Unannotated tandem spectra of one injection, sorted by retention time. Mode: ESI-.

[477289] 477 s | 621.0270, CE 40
116.9959[49]
118.9895[47]
139.0764[48]
152.0812[67]
193.0034[44]
247.0032[100]
261.0419[42]
277.0031[63]
284.9930[72]
311.1313[39]
336.9706[45]
337.0022[43]
337.3059[52]
363.9957[49]
380.0127[39]
397.9705[36]
403.0224[60]
409.9781[35]

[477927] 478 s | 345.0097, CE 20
103.0041[77]
151.0403[76]
168.9882[70]
192.1073[37]
198.0865[89]
203.8810[11]
229.0022[100]
240.8125[10]
244.1169[45]
259.7352[10]
273.2993[14]
276.3312[18]
286.1379[73]
289.1327[16]
296.2587[27]
304.9870[26]
308.7262[9]
327.2876[19]

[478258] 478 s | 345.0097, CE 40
116.0013[76]
120.9911[39]
130.9403[7]
131.9008[6]
154.9934[100]
155.0184[11]
157.8623[7]
168.9904[38]
188.1568[7]
207.2530[8]
213.1226[7]
228.7526[7]
250.7428[10]
262.9651[8]
296.8313[8]
307.2740[6]
317.1272[6]
319.2730[11]

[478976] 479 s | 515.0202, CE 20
130.9919[62]
137.0977[40]
255.0126[51]
260.8048[31]
260.9927[96]
275.0113[37]
282.9951[51]
284.0087[60]
312.9909[31]
343.0140[73]
347.9581[100]
350.9861[40]
362.9974[96]
368.9774[40]
372.9579[41]
386.9805[62]
485.2757[34]
496.9920[38]

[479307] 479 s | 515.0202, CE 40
115.0636[76]
137.0588[85]
139.0756[54]
154.9906[100]
203.0100[47]
214.9914[31]
216.9892[93]
241.1363[19]
263.0513[54]
273.9943[37]
280.9946[76]
287.0026[27]
292.9833[31]
321.9706[41]
326.9855[26]
340.9754[53]
366.9961[56]
414.9849[93]

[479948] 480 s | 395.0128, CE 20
185.0216[50]
188.0446[100]
199.9824[54]
202.9937[48]
203.1083[91]
222.9836[69]
224.9987[23]
259.0025[73]
294.9769[57]
306.9837[50]
307.2642[33]
311.9926[46]
315.0011[45]
327.0039[21]
334.9585[46]
335.2735[74]
354.9737[16]
354.9919[23]

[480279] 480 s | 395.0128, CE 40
105.0281[10]
109.0654[95]
148.1023[17]
152.9952[63]
161.0192[100]
162.9952[46]
170.0400[11]
187.0001[75]
187.7939[18]
193.2073[14]
218.0104[64]
218.9846[63]
219.0012[94]
230.2115[10]
265.9506[15]
272.7823[11]
354.9911[48]
382.3101[84]

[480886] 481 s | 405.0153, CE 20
210.9824[91]
215.0182[100]
232.9256[8]
240.9854[38]
241.0087[73]
241.0424[11]
251.2606[12]
257.0204[49]
260.9931[91]
275.1973[66]
277.0073[48]
278.9845[37]
286.9917[76]
287.0267[7]
300.9871[62]
314.9763[18]
318.9942[32]
377.3354[39]

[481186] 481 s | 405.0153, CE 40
129.1285[7]
155.1180[8]
164.9953[76]
169.9494[8]
177.0241[16]
178.0170[83]
185.0007[41]
193.9329[31]
236.9168[8]
240.9885[100]
272.3289[8]
272.6962[9]
273.1581[48]
275.0840[9]
285.0219[48]
285.1093[9]
285.8081[21]
399.0522[7]

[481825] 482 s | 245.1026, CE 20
106.0317[4]
108.9406[4]
119.9921[3]
121.0570[4]
122.8770[3]
134.8197[16]
134.9897[54]
138.9975[35]
139.0131[7]
149.1959[4]
151.1385[4]
176.9969[30]
177.1953[8]
184.9992[100]
190.9042[4]
205.9463[6]
208.0372[5]
236.8800[4]

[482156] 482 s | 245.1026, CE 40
121.0685[56]
131.1712[50]
137.8476[79]
141.1783[100]
143.9972[69]
149.1957[87]
163.0500[56]
170.9479[62]
172.9128[56]
174.1493[63]
178.2195[50]
183.0368[62]
189.2362[63]
191.8180[50]
199.9633[57]
206.8204[50]
230.0639[50]
230.7657[69]

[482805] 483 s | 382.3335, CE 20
114.0048[58]
116.0719[93]
123.0037[60]
129.0168[49]
190.9956[34]
222.0042[63]
238.9939[98]
293.0203[40]
300.9852[36]
303.0099[27]
305.9851[100]
306.1420[50]
322.9901[49]
338.3390[46]
342.9740[32]
343.0004[64]
347.2635[61]
365.2597[61]

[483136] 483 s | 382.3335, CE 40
134.8318[20]
156.0026[22]
156.9944[30]
164.9914[100]
184.8667[11]
189.9063[7]
194.9857[60]
195.0022[50]
195.0253[9]
196.9859[91]
211.0742[64]
244.8378[8]
250.9688[73]
251.0182[7]
300.8660[8]
308.8423[8]
314.9948[15]
357.2355[13]

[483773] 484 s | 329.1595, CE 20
120.9774[51]
130.1340[7]
138.0173[21]
148.9992[32]
150.1698[12]
153.9807[22]
180.9932[47]
202.9960[46]
204.9646[10]
205.0190[100]
214.9898[55]
219.7668[9]
239.2363[82]
249.9946[42]
267.1208[42]
272.7938[9]
288.9855[51]
324.2246[9]

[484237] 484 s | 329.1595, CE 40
106.0030[13]
107.8658[10]
109.0044[100]
109.0566[8]
116.9941[26]
121.8728[8]
142.9307[8]
168.0556[9]
180.9916[96]
192.9902[59]
200.9869[48]
207.1187[31]
211.0342[62]
244.7236[8]
250.7704[16]
273.9147[10]
325.1894[10]
326.0062[27]

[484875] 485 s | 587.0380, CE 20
112.9854[99]
142.0561[80]
182.9819[74]
237.1343[76]
270.2518[100]
272.9982[98]
273.0157[95]
301.0472[65]
325.1849[56]
371.0536[62]
375.0077[61]
393.0212[62]
393.4196[71]
397.0005[58]
402.9785[86]
405.9834[85]
417.0169[60]
496.9774[62]

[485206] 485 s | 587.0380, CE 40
137.0221[95]
139.0060[87]
155.0688[100]
157.1201[91]
178.9936[74]
182.9920[62]
187.0302[96]
228.9932[94]
251.9897[93]
270.9941[84]
297.0015[70]
298.9884[67]
309.2775[65]
311.0062[66]
314.9897[65]
351.0057[77]
372.9514[78]
405.0152[56]

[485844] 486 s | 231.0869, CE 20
103.1058[4]
107.8726[7]
109.0638[90]
109.1096[6]
112.0321[5]
126.9376[100]
126.9608[6]
158.1901[13]
160.8599[10]
187.0131[7]
193.0105[5]
196.1031[7]
199.9977[6]
201.2485[5]
206.8904[5]
208.0874[32]
211.0518[5]
223.1244[5]

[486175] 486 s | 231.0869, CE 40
107.0580[6]
115.0448[5]
116.9954[100]
117.0244[6]
119.8563[7]
122.8616[11]
123.9352[9]
135.0499[8]
147.8821[9]
161.2040[6]
164.1573[12]
165.1745[9]
167.1566[5]
202.0384[6]
204.0001[4]
212.0035[7]
213.9711[9]
227.2827[8]

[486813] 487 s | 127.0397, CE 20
100.9845[59]
102.0564[67]
104.0186[58]
109.8568[50]
110.1193[42]
116.8407[67]
119.9388[50]
122.1497[42]
123.0119[100]
124.9280[58]

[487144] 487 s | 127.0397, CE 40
103.1376[71]
106.9321[71]
111.0883[71]
111.9474[100]
123.1621[85]

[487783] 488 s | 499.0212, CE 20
108.9878[48]
115.0777[47]
238.9889[33]
244.9807[100]
245.0936[39]
268.2311[62]
293.0250[37]
297.2378[26]
308.9979[74]
309.0310[59]
321.0560[32]
327.0095[33]
355.0155[53]
374.9938[27]
393.3254[30]
410.9816[41]
459.0649[51]
480.9910[70]

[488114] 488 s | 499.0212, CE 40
139.9582[25]
183.0980[43]
184.9941[23]
211.0124[69]
222.9966[25]
258.9942[48]
269.0049[34]
276.0138[81]
277.0257[67]
282.9941[63]
289.0105[38]
290.9813[95]
314.9827[100]
316.9973[51]
334.9864[37]
397.3368[25]
411.1938[25]
485.9936[48]

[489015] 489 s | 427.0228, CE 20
141.0173[31]
211.0166[11]
214.9924[65]
238.9876[47]
243.0025[15]
279.0066[47]
286.9936[64]
298.9899[10]
337.3084[35]
353.3040[100]
354.0400[10]
355.2764[26]
363.0443[32]
367.2786[29]
368.0050[29]
370.9928[38]
387.7990[14]
409.3429[30]

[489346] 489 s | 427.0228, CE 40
128.9949[58]
143.0688[49]
161.0151[31]
174.9056[45]
187.9045[27]
190.9907[76]
212.9936[34]
214.9874[35]
228.9867[23]
230.9889[100]
236.0076[49]
243.0030[52]
245.7583[35]
286.9893[54]
290.9836[28]
297.2392[12]
298.9803[53]
302.9804[11]

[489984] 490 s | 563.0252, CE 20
112.9872[55]
113.0601[47]
235.0094[74]
254.9838[37]
273.1332[38]
277.0461[45]
298.1349[52]
308.0223[48]
327.9981[65]
332.9954[50]
350.9575[47]
354.1805[42]
358.9901[47]
365.3298[95]
380.9834[100]
400.9904[70]
423.1081[44]
517.2877[50]

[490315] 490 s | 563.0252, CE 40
113.0583[94]
216.0022[100]
225.0004[70]
244.9750[55]
262.0017[93]
267.0022[62]
270.0100[51]
291.0252[91]
295.0345[88]
310.7139[65]
310.9975[75]
326.9874[78]
349.0072[58]
351.0414[49]
380.9637[52]
392.9790[82]
418.9689[50]
442.9859[76]

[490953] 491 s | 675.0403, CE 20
112.9860[100]
125.0934[62]
141.0549[79]
165.0185[56]
179.0698[68]
218.9892[64]
322.9778[83]
355.9855[56]
373.0009[56]
380.9855[78]
392.9964[59]
404.9945[61]
427.0012[69]
438.0136[70]
513.0663[61]
530.2250[58]
549.1264[57]
591.0536[59]

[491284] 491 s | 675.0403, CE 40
112.9853[76]
123.0439[45]
173.1154[60]
198.9838[100]
228.9885[60]
252.0221[51]
261.0119[48]
322.9972[68]
356.9771[74]
392.9568[53]
426.9977[100]
428.9967[86]
435.0085[53]
450.9571[43]
451.0045[65]
469.0437[69]
521.4629[75]
629.2068[76]

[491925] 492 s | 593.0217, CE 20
101.0210[100]
154.9897[58]
155.0684[64]
170.9851[92]
216.9788[86]
312.0275[64]
352.3363[56]
376.9823[52]
387.0080[63]
403.0082[52]
410.9873[85]
428.9783[93]
433.9904[55]
435.9227[65]
449.0148[69]
453.0300[53]
473.0123[51]
477.0453[73]

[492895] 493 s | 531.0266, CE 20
111.0805[100]
112.9700[86]
157.0813[54]
177.0012[55]
206.9824[61]
231.0834[59]
243.1173[80]
315.1376[90]
322.9873[74]
327.0538[63]
339.9770[70]
351.0001[54]
360.9804[81]
365.0480[55]
366.9996[55]
405.0139[55]
423.2039[77]
447.0078[58]

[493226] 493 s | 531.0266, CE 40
121.1040[100]
135.0467[36]
156.9906[78]
198.0026[52]
233.0231[53]
239.0047[48]
259.0041[41]
271.9901[97]
278.9844[43]
281.0215[80]
289.0074[38]
301.9660[41]
302.0186[77]
302.9813[45]
305.1857[96]
318.9801[42]
326.9884[53]
368.9790[53]

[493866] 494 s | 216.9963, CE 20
101.0482[7]
116.9873[6]
124.0358[6]
126.0419[5]
132.0766[8]
132.1725[5]
133.0533[5]
143.8845[9]
144.0656[6]
149.0010[100]
149.0429[8]
150.9206[4]
153.9597[4]
161.1552[5]
169.0583[5]
191.0676[7]
196.0648[5]
205.2170[100]

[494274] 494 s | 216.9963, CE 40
110.0099[31]
110.0792[24]
110.9747[45]
144.0306[100]
148.8765[22]
152.8917[31]
153.0895[21]
161.9331[34]
165.9477[18]
166.0380[31]
170.8025[21]
171.9449[28]
172.9905[28]
173.1689[76]
183.1260[35]
190.2179[21]
206.2508[28]
212.2682[27]

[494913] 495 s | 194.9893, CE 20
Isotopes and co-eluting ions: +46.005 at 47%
116.9983[100]
123.1585[5]
127.8634[6]
129.0772[9]
129.1088[5]
130.9443[7]
137.0043[9]
144.1307[4]
144.1850[7]
149.9228[6]
158.8204[3]
159.0045[8]
169.8950[3]
176.7882[4]
179.0373[3]
180.2022[3]
192.1833[3]
192.9754[12]

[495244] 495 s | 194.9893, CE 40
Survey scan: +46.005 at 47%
103.9584[30]
104.8464[46]
105.1279[15]
112.8541[12]
118.9130[17]
121.0953[12]
129.8422[20]
130.0745[100]
135.8793[15]
136.9433[34]
140.1826[15]
156.1937[56]
170.8184[14]
175.8387[24]
177.8947[22]

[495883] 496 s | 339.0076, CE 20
107.8571[8]
150.1527[8]
169.9993[31]
172.9128[7]
182.9853[28]
186.9907[62]
210.9356[9]
215.0113[50]
223.1664[52]
226.8164[9]
242.2726[69]
250.9902[100]
255.7444[27]
258.9971[43]
291.9181[62]
293.2861[89]
295.2613[84]
332.1732[10]

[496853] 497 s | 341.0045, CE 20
137.0947[86]
170.9856[20]
181.1275[14]
185.0045[58]
186.9973[29]
206.9867[59]
216.9882[50]
233.0030[33]
236.9925[20]
237.0289[66]
249.0112[33]
272.9915[88]
279.1974[38]
280.9795[39]
281.0036[20]
295.2225[100]
301.3481[22]
320.9730[55]

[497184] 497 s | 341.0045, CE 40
104.9964[65]
106.9960[70]
107.0154[13]
145.8306[8]
147.0287[47]
147.0545[8]
166.9913[100]
173.8512[6]
200.9958[51]
214.9918[81]
218.9851[28]
221.0060[39]
221.2162[11]
267.7184[7]
268.2705[13]
273.2189[7]
306.1891[10]
315.3594[15]

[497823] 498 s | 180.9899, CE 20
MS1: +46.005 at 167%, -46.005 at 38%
100.9810[3]
104.8963[5]
107.0113[6]
121.1294[6]
125.0408[5]
132.1127[19]
133.0132[3]
140.9923[97]
154.9145[3]
157.8404[7]
161.0052[100]

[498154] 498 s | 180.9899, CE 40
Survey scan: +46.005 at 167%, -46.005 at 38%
108.9803[24]
129.9199[38]
134.9449[21]
137.0321[30]
137.1505[25]
139.9747[33]
152.1203[100]
159.7962[30]
162.1810[21]
166.8751[45]
167.9024[24]
175.1138[21]

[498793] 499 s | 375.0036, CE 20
109.0275[11]
124.1634[14]
146.0908[13]
175.0983[92]
185.9078[25]
212.7782[62]
228.9877[100]
238.2190[9]
274.9888[87]
275.0206[12]
286.9926[36]
299.7213[9]
307.2566[70]
329.1687[41]
335.0095[59]
335.0753[8]
345.9531[25]
372.6979[9]

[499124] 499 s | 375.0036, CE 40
104.9967[100]
110.0231[58]
114.9998[36]
140.9840[71]
145.9980[45]
153.9338[7]
160.0979[7]
165.9977[6]
202.9889[25]
215.1628[7]
218.8914[6]
240.7316[8]
272.1472[8]
286.2530[36]
296.1208[6]
327.7531[9]
330.9956[6]
335.2073[6]

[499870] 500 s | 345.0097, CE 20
124.0243[5]
125.1263[7]
131.9727[8]
138.0726[5]
148.9241[4]
171.8740[10]
185.0101[37]
218.2605[5]
221.0058[100]
222.9820[79]
223.2283[5]
226.1576[22]
250.1376[5]
259.9033[7]
260.9977[85]
261.0311[9]
273.2999[11]
274.2945[27]

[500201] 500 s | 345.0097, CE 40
109.0066[100]
113.0980[9]
140.9886[26]
145.8471[17]
151.9875[60]
165.9484[19]
180.2115[15]
183.8892[5]
190.9903[39]
201.0004[30]
203.1023[26]
209.8409[5]
235.0262[5]
238.9547[5]
281.2538[33]
284.8743[5]
295.9952[25]
330.1612[6]

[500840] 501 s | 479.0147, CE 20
113.0617[82]
163.0004[17]
177.0885[52]
192.9913[100]
236.9971[27]
240.9926[40]
250.9974[20]
267.0042[70]
291.0038[17]
315.0037[19]
332.9595[18]
354.9980[33]
357.0003[49]
366.0066[26]
366.9788[27]
398.9841[37]
399.0105[22]
479.0128[60]

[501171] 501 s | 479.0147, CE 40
169.0052[34]
184.9995[88]
197.9056[31]
208.9965[55]
213.1429[21]
225.2503[26]
264.9890[100]
270.9852[50]
275.0154[55]
284.9775[57]
293.0190[48]
294.9978[46]
306.9773[65]
307.0003[91]
307.7740[28]
358.9764[49]
372.9707[51]
413.9268[28]

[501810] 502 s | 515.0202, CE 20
112.9804[62]
231.1580[27]
238.9877[29]
259.1201[45]
281.0037[28]
281.9972[28]
287.2267[38]
301.0062[96]
329.0108[60]
348.9910[59]
350.9919[60]
390.9788[100]
392.0011[36]
411.0110[41]
414.9922[78]
415.0125[44]
467.4355[52]
495.0475[59]

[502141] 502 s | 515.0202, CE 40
194.9879[46]
229.1436[94]
229.9868[50]
233.9988[39]
264.9751[43]
284.9973[42]
291.0080[64]
302.9838[41]
304.9992[37]
310.9999[61]
311.1527[41]
321.9698[39]
330.9758[91]
332.9737[36]
337.9786[61]
344.9744[49]
347.0127[100]
369.9875[44]

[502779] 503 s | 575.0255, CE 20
113.0647[47]
190.9951[70]
216.9938[41]
299.9835[68]
301.0117[59]
343.0230[45]
345.0144[57]
346.9865[43]
361.0118[56]
370.9666[34]
371.0068[93]
387.0045[100]
388.9950[60]
411.0572[37]
430.9814[48]
431.0368[33]
450.9802[59]
537.0522[44]

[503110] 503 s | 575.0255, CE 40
108.9915[74]
112.9994[52]
116.9949[54]
120.9917[51]
130.9891[42]
213.0125[60]
285.0162[43]
295.9843[41]
304.9873[45]
314.9856[100]
320.9912[52]
334.9925[35]
344.9996[44]
348.9901[75]
361.0061[50]
378.9804[57]
386.0488[35]
391.0111[53]

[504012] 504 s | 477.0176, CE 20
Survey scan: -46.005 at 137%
145.0488[72]
156.9905[81]
168.9892[97]
210.9774[98]
222.9964[100]
265.0047[37]
273.0004[64]
286.1256[13]
288.9906[46]
301.6686[15]
315.0028[39]
328.9872[24]
348.2098[11]
351.0469[12]
430.9818[51]
433.9836[46]
436.9941[23]
469.5207[11]

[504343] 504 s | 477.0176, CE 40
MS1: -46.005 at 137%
113.0036[73]
114.9997[73]
118.9910[48]
215.1676[37]
217.1321[73]
220.9968[42]
224.9987[58]
231.9899[53]
257.0075[16]
289.0113[100]
304.9813[52]
308.9842[52]
313.3498[20]
316.8796[16]
318.9745[28]
327.0122[39]
352.0591[14]
366.3193[11]

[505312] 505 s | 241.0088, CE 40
102.8659[37]
106.0854[25]
110.0026[20]
110.9784[23]
112.0394[13]
116.9798[13]
125.0135[14]
127.9657[17]
137.9245[100]
142.9353[15]
144.0598[15]
152.1574[15]
172.8808[13]
175.9743[22]
177.2137[37]
219.8801[15]
227.0731[25]
234.7332[17]

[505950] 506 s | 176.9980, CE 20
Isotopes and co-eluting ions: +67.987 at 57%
101.1103[30]
104.1121[66]
106.0909[30]
119.0229[35]
120.9117[76]
123.9352[98]
124.9786[45]
140.0199[40]
140.9512[100]
141.0173[55]
146.9830[30]
151.0441[30]
161.1819[25]
163.0323[65]
166.8180[63]
169.0712[50]
173.9200[40]

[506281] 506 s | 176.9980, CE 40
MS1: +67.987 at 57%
112.9161[14]
117.8840[23]
132.8809[30]
132.9283[27]
140.1104[14]
145.8849[36]
149.1150[18]
150.1570[32]
153.1411[11]
155.9982[100]
165.0807[27]
172.0771[18]
172.8305[32]
173.9659[16]

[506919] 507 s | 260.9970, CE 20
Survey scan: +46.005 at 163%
118.9943[31]
132.0405[16]
144.0197[43]
153.8820[8]
154.9900[39]
156.0220[53]
159.1053[7]
162.0660[13]
179.9549[7]
180.9868[91]
188.8633[8]
190.9907[23]
191.2211[8]
200.9811[100]
201.0113[35]
240.9787[35]
243.9844[11]
244.1904[26]

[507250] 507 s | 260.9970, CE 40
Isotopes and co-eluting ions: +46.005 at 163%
126.1473[41]
130.1022[28]
155.1004[36]
162.8902[28]
172.9996[100]
173.2009[33]
180.8515[64]
203.1469[41]
210.8851[36]
212.8842[28]
219.1744[49]
219.2156[38]
222.2165[31]
231.0193[36]
232.9468[31]
252.0879[36]
254.2232[66]
259.1301[35]

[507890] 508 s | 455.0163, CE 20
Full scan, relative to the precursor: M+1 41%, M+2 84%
132.9874[39]
159.0048[25]
175.0039[12]
223.0532[21]
234.9752[18]
266.9851[25]
277.9805[23]
280.0247[16]
290.9889[100]
291.0387[27]
330.9759[23]
334.9872[41]
354.9716[30]
354.9978[49]
394.9948[33]
413.2158[13]
436.0057[25]
437.3707[27]

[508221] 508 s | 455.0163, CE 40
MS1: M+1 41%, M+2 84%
125.0263[30]
162.9979[38]
178.0803[5]
197.0000[35]
214.0424[16]
240.9849[7]
257.9946[39]
259.0057[63]
266.9918[33]
270.9949[30]
271.0164[9]
282.0004[7]
287.0094[19]
290.9843[100]
305.9926[12]
310.9914[24]
329.0008[25]
358.1219[11]

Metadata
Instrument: Agilent 6560 Ion Mobility
Method: negative mode, DDA, reversed phase lipidomics
Run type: pooled QC
Sample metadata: material: Kidney; chromatography: Reversed phase; Thermo Hypersil GOLD aQ (100 x 2.1mm,1.9um)
Study: Hypertonic stress promotes intracellular lipid accumulation via glutamine anaplerosis
Repository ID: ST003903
